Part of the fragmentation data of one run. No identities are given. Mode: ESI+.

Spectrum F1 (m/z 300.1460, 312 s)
90.056 -> I=2.4
104.109 -> I=0.6
147.904 -> I=0.6
153.179 -> I=0.8
282.245 -> I=1.6
300.146 -> I=100.0

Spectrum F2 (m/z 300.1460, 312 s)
90.056 -> I=17.2
230.277 -> I=4.1
240.238 -> I=6.9
244.254 -> I=10.5
265.131 -> I=3.2
282.270 -> I=100.0
283.332 -> I=18.0

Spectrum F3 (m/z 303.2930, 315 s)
240.272 -> I=13.9
242.279 -> I=100.0

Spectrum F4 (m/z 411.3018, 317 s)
117.062 -> I=100.0
164.956 -> I=12.6
308.256 -> I=28.9
337.081 -> I=4.1
338.125 -> I=3.5
351.211 -> I=8.5
353.137 -> I=9.1
372.990 -> I=7.6
393.181 -> I=13.0
394.337 -> I=5.1

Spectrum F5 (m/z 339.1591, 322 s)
142.939 -> I=100.0
339.160 -> I=74.8

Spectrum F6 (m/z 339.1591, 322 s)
79.090 -> I=6.7
95.104 -> I=9.2
102.108 -> I=6.9
142.961 -> I=100.0
165.148 -> I=13.0
199.148 -> I=6.2
265.245 -> I=21.7
302.278 -> I=9.9
321.387 -> I=47.3
322.291 -> I=9.5

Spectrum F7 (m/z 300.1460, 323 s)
91.988 -> I=0.7
101.900 -> I=0.6
112.864 -> I=0.7
121.098 -> I=0.7
135.926 -> I=0.7
160.873 -> I=0.8
232.747 -> I=0.6
268.266 -> I=1.1
300.146 -> I=100.0

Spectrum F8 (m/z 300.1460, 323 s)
76.065 -> I=9.5
95.131 -> I=11.4
198.145 -> I=8.2
199.171 -> I=10.6
207.214 -> I=4.7
240.262 -> I=52.7
254.255 -> I=9.5
282.279 -> I=100.0
283.292 -> I=72.9
291.689 -> I=7.6

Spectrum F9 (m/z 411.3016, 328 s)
117.106 -> I=100.0
164.959 -> I=4.3
239.259 -> I=3.8
271.222 -> I=4.5
318.349 -> I=8.1
326.807 -> I=3.8
351.380 -> I=4.7
353.242 -> I=17.8
393.367 -> I=12.8
402.412 -> I=3.0

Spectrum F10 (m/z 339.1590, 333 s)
109.040 -> I=10.6
142.975 -> I=100.0
239.248 -> I=12.1
247.292 -> I=20.3
251.204 -> I=10.7
265.260 -> I=28.2
267.281 -> I=9.3
303.335 -> I=25.1
321.294 -> I=38.5
322.389 -> I=14.7

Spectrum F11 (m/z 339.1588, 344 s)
139.046 -> I=3.8
142.970 -> I=100.0
172.192 -> I=5.6
246.246 -> I=5.1
279.225 -> I=9.5
283.265 -> I=8.4
303.332 -> I=17.2
304.363 -> I=3.7
322.400 -> I=11.7
330.358 -> I=3.1

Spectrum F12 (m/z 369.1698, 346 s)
123.057 -> I=15.9
143.008 -> I=19.9
147.184 -> I=15.8
269.143 -> I=21.8
289.306 -> I=39.0
308.383 -> I=21.5
309.356 -> I=86.4
310.292 -> I=39.9
327.127 -> I=100.0
351.268 -> I=37.1

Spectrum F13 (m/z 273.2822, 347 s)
241.236 -> I=16.5
242.239 -> I=100.0
256.255 -> I=16.3
273.282 -> I=37.5

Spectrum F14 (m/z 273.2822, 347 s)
241.283 -> I=31.2
242.258 -> I=100.0
256.289 -> I=23.1

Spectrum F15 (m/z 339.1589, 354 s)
81.111 -> I=3.8
97.121 -> I=3.6
142.900 -> I=100.0
225.185 -> I=3.5
226.288 -> I=3.6
265.281 -> I=15.8
293.364 -> I=3.4
307.236 -> I=3.4
321.275 -> I=46.1
322.353 -> I=13.2

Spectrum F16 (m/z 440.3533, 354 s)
116.982 -> I=6.8
146.167 -> I=13.3
235.258 -> I=8.3
291.103 -> I=10.5
340.296 -> I=9.6
353.322 -> I=11.6
355.134 -> I=7.5
399.326 -> I=46.5
412.138 -> I=11.4
423.405 -> I=100.0

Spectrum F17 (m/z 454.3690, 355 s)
102.133 -> I=100.0
241.016 -> I=10.6
257.004 -> I=4.6
283.227 -> I=4.7
328.673 -> I=4.4
369.333 -> I=5.1
372.394 -> I=21.0
381.462 -> I=7.2
413.383 -> I=14.9
436.797 -> I=27.5

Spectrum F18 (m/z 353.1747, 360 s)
142.878 -> I=100.0
265.203 -> I=3.2
279.286 -> I=12.9
281.350 -> I=6.2
291.258 -> I=3.1
293.118 -> I=7.0
335.324 -> I=18.4
336.363 -> I=7.4

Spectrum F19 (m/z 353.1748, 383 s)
142.926 -> I=100.0
181.076 -> I=4.2
279.323 -> I=5.6
295.298 -> I=5.7
335.233 -> I=18.0
335.843 -> I=4.4

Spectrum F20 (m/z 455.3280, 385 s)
117.074 -> I=40.2
315.177 -> I=4.2
317.380 -> I=8.1
348.708 -> I=5.0
395.325 -> I=8.2
396.767 -> I=51.6
397.373 -> I=100.0
437.462 -> I=6.3
446.870 -> I=4.8

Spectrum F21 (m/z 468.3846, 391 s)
102.067 -> I=100.0
104.120 -> I=5.1
184.016 -> I=13.7
283.174 -> I=3.0
423.222 -> I=24.5
450.363 -> I=37.5
451.370 -> I=16.0

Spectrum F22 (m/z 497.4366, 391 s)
102.125 -> I=60.5
184.153 -> I=8.1
186.071 -> I=5.4
424.790 -> I=11.2
430.252 -> I=35.5
431.106 -> I=6.8
479.454 -> I=19.4
480.437 -> I=100.0
481.037 -> I=5.8
481.774 -> I=6.1

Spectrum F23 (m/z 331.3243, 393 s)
268.265 -> I=13.1
269.268 -> I=30.4
270.271 -> I=100.0

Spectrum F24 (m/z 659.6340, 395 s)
330.316 -> I=75.0
358.224 -> I=24.1
449.311 -> I=20.4
459.484 -> I=27.8
460.352 -> I=35.6
575.247 -> I=22.0
577.251 -> I=62.4
626.280 -> I=20.4
641.423 -> I=36.1
642.614 -> I=100.0

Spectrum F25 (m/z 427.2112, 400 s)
269.053 -> I=100.0
287.326 -> I=13.5
315.253 -> I=18.3
327.358 -> I=19.3
345.132 -> I=45.2
366.349 -> I=83.4
367.321 -> I=58.2
409.426 -> I=24.9
410.414 -> I=13.5
418.680 -> I=58.2

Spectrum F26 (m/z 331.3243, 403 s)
268.265 -> I=9.4
269.268 -> I=31.9
270.271 -> I=100.0

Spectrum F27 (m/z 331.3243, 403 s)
268.320 -> I=14.9
269.315 -> I=100.0
270.295 -> I=26.2

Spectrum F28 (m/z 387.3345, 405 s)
224.998 -> I=4.8
255.305 -> I=8.1
273.342 -> I=3.9
286.319 -> I=12.1
304.939 -> I=9.5
326.338 -> I=4.5
327.319 -> I=35.5
329.403 -> I=100.0
343.152 -> I=6.3
352.108 -> I=5.9

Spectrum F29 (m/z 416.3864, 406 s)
88.082 -> I=73.2
119.118 -> I=16.7
264.988 -> I=8.3
329.357 -> I=100.0
357.362 -> I=17.1
358.194 -> I=10.0
380.385 -> I=13.6
398.052 -> I=13.1
399.406 -> I=45.0
407.923 -> I=11.4

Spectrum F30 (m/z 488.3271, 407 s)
333.215 -> I=4.0
376.179 -> I=5.2
390.281 -> I=6.1
401.095 -> I=3.7
408.400 -> I=10.0
428.396 -> I=11.3
431.293 -> I=3.7
456.727 -> I=4.4
470.465 -> I=30.3
471.359 -> I=100.0

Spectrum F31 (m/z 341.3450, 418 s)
84.072 -> I=100.0
85.067 -> I=39.6
86.121 -> I=3.1
115.094 -> I=11.0
322.395 -> I=17.4
323.398 -> I=8.2

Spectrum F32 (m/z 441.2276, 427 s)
133.071 -> I=7.0
291.177 -> I=4.3
315.166 -> I=100.0
326.859 -> I=5.6
423.423 -> I=10.2
424.354 -> I=5.4
432.153 -> I=56.8
432.835 -> I=8.3

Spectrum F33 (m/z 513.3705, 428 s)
373.678 -> I=4.2
375.219 -> I=100.0
453.815 -> I=10.2
455.190 -> I=77.8
495.602 -> I=12.8
496.460 -> I=7.6

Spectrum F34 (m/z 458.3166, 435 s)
121.065 -> I=53.1
133.086 -> I=100.0
147.081 -> I=11.5
165.092 -> I=84.9
177.113 -> I=15.7
209.118 -> I=33.3
227.128 -> I=11.2
247.207 -> I=43.8
291.233 -> I=36.3
315.181 -> I=93.6

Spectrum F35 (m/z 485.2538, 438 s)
133.059 -> I=6.9
165.016 -> I=7.1
191.186 -> I=4.8
265.273 -> I=4.7
291.284 -> I=28.0
335.245 -> I=11.1
359.226 -> I=100.0
424.516 -> I=8.1
467.402 -> I=7.8
468.449 -> I=7.7

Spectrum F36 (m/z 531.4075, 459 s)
104.107 -> I=5.6
184.074 -> I=100.0
185.078 -> I=34.2
186.078 -> I=24.5

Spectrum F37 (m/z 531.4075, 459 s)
184.071 -> I=100.0
185.076 -> I=32.6
186.065 -> I=10.2
511.689 -> I=3.5
512.478 -> I=71.5
513.475 -> I=44.7

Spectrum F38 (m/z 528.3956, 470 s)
100.012 -> I=7.0
104.107 -> I=40.2
124.997 -> I=6.2
184.074 -> I=100.0
204.874 -> I=6.1
225.116 -> I=6.0
363.289 -> I=6.4
410.831 -> I=7.0
472.518 -> I=7.0
511.391 -> I=16.6

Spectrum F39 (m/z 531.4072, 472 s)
104.107 -> I=42.0
105.111 -> I=10.2
184.074 -> I=100.0
185.078 -> I=25.3
186.079 -> I=4.6
512.394 -> I=12.2
531.408 -> I=5.3

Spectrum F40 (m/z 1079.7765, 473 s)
104.107 -> I=64.9
146.982 -> I=3.4
492.310 -> I=100.0
551.384 -> I=46.0

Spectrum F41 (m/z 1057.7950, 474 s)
104.107 -> I=51.7
184.074 -> I=71.4
511.391 -> I=13.9
529.402 -> I=100.0

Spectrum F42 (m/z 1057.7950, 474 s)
511.429 -> I=20.8
528.737 -> I=9.8
529.665 -> I=100.0
543.440 -> I=8.7
632.451 -> I=31.0

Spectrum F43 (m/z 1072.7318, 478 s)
104.107 -> I=100.0
146.982 -> I=5.6
485.265 -> I=76.6
492.309 -> I=80.1
544.339 -> I=38.5
551.383 -> I=40.9

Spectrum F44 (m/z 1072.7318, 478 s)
485.271 -> I=19.0
492.425 -> I=19.0
536.357 -> I=4.3
543.615 -> I=10.7
544.368 -> I=86.6
551.340 -> I=100.0
625.429 -> I=5.5
632.633 -> I=4.2

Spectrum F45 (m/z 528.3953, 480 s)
184.067 -> I=36.5
509.560 -> I=4.2
510.496 -> I=100.0
511.473 -> I=15.0

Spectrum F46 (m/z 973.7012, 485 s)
346.272 -> I=11.9
469.438 -> I=23.6
486.735 -> I=7.5
487.424 -> I=100.0
912.712 -> I=5.3

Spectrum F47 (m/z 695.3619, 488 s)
184.067 -> I=56.6
391.139 -> I=63.7
531.311 -> I=72.9
612.720 -> I=31.3
613.339 -> I=55.9
634.241 -> I=88.1
635.432 -> I=99.7
676.712 -> I=35.3
677.792 -> I=47.1
678.490 -> I=100.0

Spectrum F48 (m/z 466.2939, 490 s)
121.016 -> I=4.9
195.043 -> I=3.5
346.402 -> I=71.2
368.405 -> I=16.7
386.441 -> I=6.3
448.355 -> I=100.0
449.346 -> I=9.1

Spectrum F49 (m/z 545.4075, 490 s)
104.107 -> I=54.7
273.979 -> I=13.5
289.037 -> I=12.7
346.334 -> I=100.0
373.053 -> I=13.1
485.266 -> I=18.4
486.270 -> I=90.5
522.909 -> I=14.1
535.284 -> I=13.6
545.410 -> I=21.6

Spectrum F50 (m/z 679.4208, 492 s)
291.162 -> I=1.2
377.266 -> I=0.7
379.307 -> I=1.0
401.297 -> I=5.5
402.140 -> I=0.8
618.433 -> I=0.8
660.183 -> I=1.1
661.403 -> I=16.2
662.490 -> I=20.2
679.419 -> I=100.0

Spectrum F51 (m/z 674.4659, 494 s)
489.009 -> I=10.4
527.318 -> I=10.5
531.352 -> I=13.5
545.196 -> I=98.3
583.473 -> I=15.9
599.773 -> I=10.2
601.132 -> I=100.0
639.530 -> I=19.6
655.963 -> I=16.3
657.150 -> I=45.5

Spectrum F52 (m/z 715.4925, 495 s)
395.153 -> I=40.8
459.262 -> I=76.2
527.414 -> I=54.1
557.411 -> I=45.9
612.258 -> I=54.3
633.240 -> I=100.0
649.578 -> I=88.6
653.417 -> I=51.7
655.503 -> I=66.2
697.488 -> I=54.6

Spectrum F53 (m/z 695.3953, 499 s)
255.179 -> I=38.8
506.158 -> I=65.4
558.256 -> I=51.1
613.198 -> I=93.1
619.355 -> I=35.5
634.353 -> I=57.6
637.400 -> I=50.8
639.429 -> I=84.6
677.326 -> I=100.0
678.556 -> I=43.9

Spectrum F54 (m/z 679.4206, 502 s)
309.117 -> I=3.3
353.313 -> I=3.6
574.470 -> I=3.4
619.558 -> I=4.3
660.224 -> I=3.4
661.537 -> I=23.3
662.549 -> I=100.0

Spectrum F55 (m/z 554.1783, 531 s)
340.332 -> I=8.1
355.404 -> I=14.8
480.369 -> I=7.7
493.324 -> I=7.5
494.308 -> I=10.0
496.355 -> I=18.7
509.422 -> I=7.1
511.023 -> I=24.3
536.488 -> I=32.1
537.446 -> I=100.0

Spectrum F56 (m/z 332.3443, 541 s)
90.910 -> I=4.8
196.041 -> I=4.2
247.103 -> I=10.3
250.158 -> I=4.1
262.305 -> I=7.7
263.885 -> I=7.9
287.198 -> I=22.9
313.383 -> I=100.0
314.352 -> I=19.5
315.249 -> I=10.0

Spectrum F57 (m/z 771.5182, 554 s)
529.185 -> I=34.4
530.376 -> I=100.0
627.397 -> I=25.3
689.240 -> I=95.3
709.481 -> I=29.7
710.786 -> I=33.8
711.449 -> I=26.8
713.460 -> I=49.7
727.163 -> I=24.1
753.623 -> I=34.4

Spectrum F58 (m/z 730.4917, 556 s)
489.065 -> I=8.0
527.261 -> I=11.2
545.087 -> I=46.4
583.279 -> I=38.8
599.507 -> I=6.8
600.125 -> I=11.8
601.156 -> I=100.0
639.380 -> I=9.9
657.166 -> I=11.4
713.556 -> I=8.8

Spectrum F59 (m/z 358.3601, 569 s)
87.104 -> I=7.5
106.133 -> I=10.1
145.173 -> I=8.5
146.135 -> I=4.3
153.988 -> I=8.4
260.130 -> I=3.2
269.217 -> I=5.1
282.307 -> I=31.1
297.314 -> I=27.4
339.404 -> I=100.0

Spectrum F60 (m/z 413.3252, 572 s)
283.211 -> I=36.1
338.341 -> I=28.6
344.998 -> I=28.8
353.249 -> I=55.4
355.327 -> I=34.9
369.345 -> I=29.9
395.423 -> I=100.0
396.375 -> I=30.0
404.875 -> I=42.4
413.319 -> I=61.3

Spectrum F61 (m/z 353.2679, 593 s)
111.039 -> I=1.2
165.959 -> I=1.1
165.970 -> I=1.1
166.809 -> I=1.0
169.808 -> I=1.1
200.978 -> I=1.2
218.778 -> I=1.2
246.028 -> I=1.1
272.937 -> I=1.0
353.268 -> I=100.0

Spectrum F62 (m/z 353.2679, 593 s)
165.215 -> I=15.8
251.277 -> I=21.9
265.079 -> I=16.9
267.038 -> I=14.5
281.320 -> I=46.6
293.284 -> I=33.9
297.334 -> I=15.4
317.259 -> I=12.8
335.240 -> I=100.0
336.306 -> I=36.8

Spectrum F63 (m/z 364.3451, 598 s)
253.294 -> I=7.9
254.274 -> I=24.5
271.299 -> I=20.4
272.286 -> I=100.0
289.344 -> I=5.8
290.292 -> I=74.0
345.358 -> I=14.8
346.352 -> I=62.6

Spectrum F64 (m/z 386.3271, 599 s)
324.376 -> I=19.0
326.365 -> I=100.0
329.392 -> I=3.2
369.442 -> I=3.7

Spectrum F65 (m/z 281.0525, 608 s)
120.889 -> I=1.2
155.113 -> I=0.9
160.878 -> I=1.0
169.797 -> I=0.9
201.888 -> I=1.1
206.244 -> I=1.0
220.857 -> I=0.9
265.022 -> I=2.4
281.052 -> I=100.0

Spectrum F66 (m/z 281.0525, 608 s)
147.180 -> I=14.5
154.175 -> I=7.6
180.226 -> I=18.3
181.179 -> I=14.7
221.221 -> I=32.0
223.269 -> I=19.8
227.140 -> I=9.4
235.299 -> I=10.3
263.218 -> I=100.0
264.291 -> I=51.3

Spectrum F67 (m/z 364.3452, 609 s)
148.998 -> I=5.6
254.311 -> I=26.0
270.337 -> I=6.6
271.326 -> I=24.3
272.311 -> I=100.0
290.303 -> I=59.0
344.279 -> I=4.0
345.374 -> I=17.4
346.414 -> I=63.5
347.402 -> I=4.5

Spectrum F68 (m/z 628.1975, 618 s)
222.988 -> I=23.7
371.085 -> I=38.9
457.132 -> I=20.3
510.233 -> I=100.0
545.984 -> I=32.6
581.435 -> I=21.1
592.096 -> I=23.7
592.937 -> I=29.7
610.587 -> I=72.8
611.549 -> I=84.2

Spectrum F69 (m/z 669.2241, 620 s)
338.374 -> I=100.0
339.353 -> I=31.7
341.200 -> I=15.8
397.211 -> I=17.3
571.527 -> I=33.9
584.215 -> I=28.8
587.235 -> I=80.3
608.370 -> I=28.8
609.270 -> I=33.5
651.423 -> I=29.7

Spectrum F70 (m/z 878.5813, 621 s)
527.279 -> I=34.9
577.525 -> I=17.9
583.361 -> I=21.6
675.410 -> I=30.0
692.465 -> I=28.1
693.360 -> I=95.4
731.403 -> I=97.9
747.971 -> I=19.2
748.816 -> I=19.8
749.441 -> I=100.0

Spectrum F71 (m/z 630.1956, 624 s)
207.804 -> I=12.2
371.219 -> I=12.3
510.350 -> I=100.0
548.118 -> I=16.5
569.292 -> I=21.2
570.276 -> I=21.4
594.378 -> I=11.7
611.559 -> I=12.5
612.589 -> I=98.2
613.583 -> I=13.6

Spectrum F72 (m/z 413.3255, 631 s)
129.122 -> I=82.4
151.896 -> I=23.4
269.218 -> I=28.5
317.324 -> I=24.3
331.095 -> I=48.0
339.107 -> I=39.0
345.193 -> I=36.6
352.944 -> I=74.5
354.989 -> I=60.3
395.483 -> I=100.0

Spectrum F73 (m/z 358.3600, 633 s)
106.132 -> I=5.1
145.187 -> I=5.6
339.414 -> I=100.0
340.363 -> I=40.6

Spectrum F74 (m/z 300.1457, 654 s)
152.182 -> I=0.6
167.163 -> I=0.6
172.117 -> I=0.6
268.265 -> I=3.1
269.267 -> I=1.4
271.107 -> I=0.7
282.249 -> I=0.7
282.281 -> I=1.3
290.296 -> I=0.7
300.146 -> I=100.0

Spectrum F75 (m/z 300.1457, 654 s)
102.105 -> I=4.0
170.194 -> I=4.2
186.147 -> I=5.0
194.169 -> I=4.4
217.088 -> I=3.4
241.287 -> I=3.4
268.258 -> I=100.0
282.332 -> I=78.2
283.283 -> I=45.4

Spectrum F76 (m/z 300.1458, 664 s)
208.962 -> I=0.6
224.156 -> I=0.6
268.264 -> I=3.3
268.703 -> I=0.5
269.268 -> I=0.9
282.242 -> I=0.7
300.146 -> I=100.0

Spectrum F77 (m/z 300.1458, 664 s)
99.930 -> I=3.7
117.014 -> I=3.7
219.009 -> I=4.2
226.255 -> I=5.4
240.168 -> I=4.4
268.267 -> I=100.0
269.250 -> I=34.0
273.262 -> I=3.5
283.226 -> I=31.3

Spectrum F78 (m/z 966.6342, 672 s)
686.499 -> I=46.4
762.049 -> I=49.5
805.163 -> I=51.6
882.043 -> I=50.7
883.750 -> I=46.2
893.555 -> I=71.2
923.325 -> I=66.6
931.686 -> I=63.7
936.012 -> I=57.2
949.319 -> I=100.0

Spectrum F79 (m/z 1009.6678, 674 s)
537.271 -> I=47.4
763.679 -> I=41.9
784.385 -> I=69.6
824.515 -> I=40.2
891.334 -> I=100.0
928.181 -> I=39.7
951.865 -> I=64.8
965.406 -> I=47.9
966.251 -> I=48.7
973.743 -> I=53.6

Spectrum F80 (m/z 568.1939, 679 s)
351.422 -> I=34.1
371.285 -> I=83.3
430.348 -> I=24.9
486.055 -> I=33.3
508.737 -> I=19.8
519.224 -> I=99.8
524.598 -> I=16.8
550.751 -> I=65.3
551.557 -> I=100.0
559.525 -> I=27.6

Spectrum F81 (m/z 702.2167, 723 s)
283.208 -> I=45.1
389.785 -> I=34.4
429.179 -> I=40.6
525.374 -> I=38.7
603.564 -> I=28.6
620.135 -> I=39.1
643.771 -> I=32.0
683.775 -> I=61.4
684.581 -> I=71.1
685.587 -> I=100.0

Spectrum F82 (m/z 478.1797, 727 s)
297.122 -> I=11.0
371.148 -> I=100.0
379.427 -> I=7.8
393.017 -> I=7.0
404.173 -> I=8.1
419.232 -> I=11.9
420.382 -> I=54.0
459.892 -> I=9.1
461.400 -> I=40.1
463.318 -> I=10.8

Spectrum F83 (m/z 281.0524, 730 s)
100.010 -> I=3.6
104.993 -> I=9.0
144.005 -> I=3.2
155.802 -> I=3.4
178.780 -> I=3.2
207.102 -> I=3.3
225.046 -> I=3.8
245.231 -> I=3.2
281.052 -> I=100.0

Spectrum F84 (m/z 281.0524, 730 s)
81.094 -> I=11.1
155.090 -> I=17.9
166.187 -> I=23.4
184.208 -> I=23.4
205.234 -> I=14.9
207.124 -> I=42.5
225.024 -> I=11.7
245.262 -> I=61.1
262.208 -> I=17.9
263.282 -> I=100.0

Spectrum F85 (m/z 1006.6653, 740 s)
653.236 -> I=16.4
691.125 -> I=18.0
709.120 -> I=54.0
747.450 -> I=16.1
763.491 -> I=16.7
764.478 -> I=32.6
765.333 -> I=100.0
803.508 -> I=18.8
820.515 -> I=31.0
821.349 -> I=71.5

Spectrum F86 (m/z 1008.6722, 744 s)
655.299 -> I=43.0
710.544 -> I=53.0
711.212 -> I=36.7
731.329 -> I=29.7
765.651 -> I=44.9
766.514 -> I=96.5
767.311 -> I=98.6
805.548 -> I=31.6
822.384 -> I=100.0
823.322 -> I=66.1

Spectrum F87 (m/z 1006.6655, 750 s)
617.992 -> I=15.6
690.569 -> I=16.7
708.864 -> I=34.9
764.983 -> I=100.0
766.109 -> I=18.3
803.201 -> I=16.2
819.898 -> I=26.3
820.831 -> I=31.5
821.455 -> I=35.2
924.493 -> I=14.5

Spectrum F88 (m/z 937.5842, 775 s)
259.174 -> I=4.6
629.419 -> I=12.3
637.457 -> I=51.8
659.471 -> I=100.0
661.519 -> I=12.2

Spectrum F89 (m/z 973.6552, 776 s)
463.332 -> I=23.3
495.503 -> I=11.6
555.370 -> I=100.0
617.180 -> I=40.5
667.732 -> I=13.3
856.823 -> I=12.1
891.332 -> I=12.1
914.898 -> I=16.8
916.329 -> I=11.4
955.509 -> I=25.2

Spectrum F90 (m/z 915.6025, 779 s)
511.681 -> I=30.4
531.197 -> I=24.8
828.511 -> I=27.1
832.993 -> I=23.5
833.945 -> I=99.0
856.948 -> I=53.2
857.612 -> I=60.4
871.315 -> I=32.9
885.714 -> I=100.0
906.926 -> I=44.2

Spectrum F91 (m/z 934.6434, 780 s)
548.221 -> I=9.7
693.577 -> I=43.4
731.473 -> I=27.7
748.159 -> I=31.1
749.408 -> I=100.0
787.619 -> I=10.3
852.654 -> I=14.9
876.614 -> I=10.3
899.631 -> I=19.7
917.884 -> I=7.7

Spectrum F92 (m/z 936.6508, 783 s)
638.397 -> I=12.7
660.473 -> I=15.6
695.307 -> I=11.9
733.507 -> I=15.3
749.594 -> I=16.0
750.525 -> I=27.0
751.367 -> I=41.4
851.436 -> I=44.4
901.762 -> I=13.7
936.643 -> I=100.0

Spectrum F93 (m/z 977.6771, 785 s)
473.423 -> I=48.9
613.136 -> I=62.3
637.840 -> I=45.1
639.492 -> I=48.6
685.385 -> I=100.0
732.333 -> I=58.6
892.675 -> I=48.0
911.109 -> I=81.1
918.882 -> I=52.4
941.489 -> I=54.1

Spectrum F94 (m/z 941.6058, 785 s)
631.533 -> I=5.0
632.472 -> I=12.4
633.435 -> I=3.7
640.511 -> I=4.9
661.531 -> I=40.9
662.500 -> I=100.0
663.516 -> I=37.7

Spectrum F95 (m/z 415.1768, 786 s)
106.998 -> I=80.0
149.107 -> I=20.4
159.060 -> I=72.6
189.133 -> I=15.7
201.155 -> I=40.9
213.072 -> I=17.3
219.053 -> I=43.2
231.105 -> I=41.6
249.088 -> I=71.7
309.154 -> I=100.0

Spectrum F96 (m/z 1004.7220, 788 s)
309.805 -> I=57.6
471.289 -> I=75.0
689.711 -> I=87.6
749.087 -> I=63.9
859.503 -> I=87.1
862.342 -> I=51.1
922.453 -> I=69.2
944.569 -> I=100.0
945.815 -> I=49.4
986.877 -> I=67.4

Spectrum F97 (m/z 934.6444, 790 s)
527.335 -> I=12.0
692.317 -> I=6.7
693.255 -> I=31.8
731.488 -> I=36.5
748.013 -> I=20.2
749.394 -> I=100.0
787.495 -> I=12.4
805.264 -> I=19.8
861.362 -> I=7.5
899.716 -> I=27.3

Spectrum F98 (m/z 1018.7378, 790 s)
677.527 -> I=33.7
748.320 -> I=29.2
882.598 -> I=29.5
925.858 -> I=27.2
955.775 -> I=100.0
957.537 -> I=28.0
958.655 -> I=69.2
974.987 -> I=43.1
1001.884 -> I=23.6
1018.745 -> I=72.2

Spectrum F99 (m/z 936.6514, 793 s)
529.363 -> I=28.9
637.619 -> I=26.2
659.491 -> I=54.2
661.414 -> I=39.0
693.375 -> I=32.0
694.452 -> I=29.8
733.526 -> I=61.6
750.408 -> I=59.8
751.436 -> I=100.0
901.771 -> I=35.0

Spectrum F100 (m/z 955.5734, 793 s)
677.424 -> I=8.9
843.555 -> I=19.6
898.584 -> I=9.5
899.620 -> I=100.0
937.571 -> I=4.1

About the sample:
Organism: Homo sapiens
Instrument: LTQ Orbitrap Velos
Preparation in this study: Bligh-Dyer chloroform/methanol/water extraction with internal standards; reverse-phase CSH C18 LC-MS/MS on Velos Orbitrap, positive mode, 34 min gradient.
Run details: material: cells; time: 48 h; treatment: viral protein orf7a plasmid; strain: HEK293T
Study: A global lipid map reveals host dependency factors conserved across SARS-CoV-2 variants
